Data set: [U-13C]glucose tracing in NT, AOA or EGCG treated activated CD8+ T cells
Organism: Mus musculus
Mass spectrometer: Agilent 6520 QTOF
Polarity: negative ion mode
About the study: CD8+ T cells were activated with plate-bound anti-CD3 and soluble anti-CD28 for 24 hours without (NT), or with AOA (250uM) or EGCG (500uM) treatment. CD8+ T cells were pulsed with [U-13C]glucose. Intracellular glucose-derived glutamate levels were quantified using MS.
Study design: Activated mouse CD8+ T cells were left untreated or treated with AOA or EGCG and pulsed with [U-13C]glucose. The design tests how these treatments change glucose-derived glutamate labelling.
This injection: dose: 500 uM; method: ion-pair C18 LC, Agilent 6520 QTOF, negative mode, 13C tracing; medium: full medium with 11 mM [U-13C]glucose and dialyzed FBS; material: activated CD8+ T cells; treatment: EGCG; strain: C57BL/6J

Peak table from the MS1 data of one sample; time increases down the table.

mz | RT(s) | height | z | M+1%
290.856 | 357 | 4.2e3 | - | -
404.776 | 357 | 3.8e3 | - | -
530.722 | 357 | 3.7e3 | - | -
344.819 | 357 | 3.4e3 | - | -
348.813 | 357 | 2.6e3 | - | -
222.868 | 357 | 2.3e3 | - | -
957.969 | 357 | 1.7e3 | - | -
282.823 | 357 | 1.7e3 | - | -
955.976 | 357 | 4.3e3 | - | -
424.833 | 357 | 4.2e3 | - | -
482.791 | 357 | 4.2e3 | - | -
422.836 | 357 | 4.0e3 | - | -
618.765 | 357 | 4.0e3 | - | -
172.941 | 357 | 2.0e3 | - | -
494.818 | 357 | 1.7e3 | - | -
560.809 | 357 | 4.4e3 | - | -
764.772 | 357 | 4.3e3 | - | -
762.774 | 357 | 3.4e3 | - | -
830.761 | 357 | 2.9e3 | - | -
504.847 | 357 | 1.1e3 | - | -
774.802 | 358 | 4.2e3 | - | -
832.762 | 358 | 2.8e3 | - | -
1104.716 | 358 | 1.2e3 | - | -
806.798 | 358 | 1.2e3 | - | -
709.832 | 358 | 1.2e3 | - | -
908.780 | 358 | 3.9e3 | 1 | 42
976.766 | 358 | 2.6e3 | - | -
1044.756 | 358 | 2.2e3 | - | -
978.765 | 358 | 1.9e3 | - | -
948.786 | 358 | 1.6e3 | - | -
744.822 | 358 | 1.6e3 | - | -
880.800 | 358 | 1.6e3 | 1 | 38
1046.755 | 358 | 1.6e3 | - | -
1016.773 | 358 | 1.5e3 | 1 | 39
1112.743 | 358 | 1.5e3 | 1 | 71
982.779 | 358 | 1.3e3 | - | -
981.782 | 358 | 1.2e3 | - | -
1011.761 | 358 | 1.2e3 | - | -
845.807 | 358 | 1.2e3 | - | -
807.798 | 358 | 1.2e3 | - | -
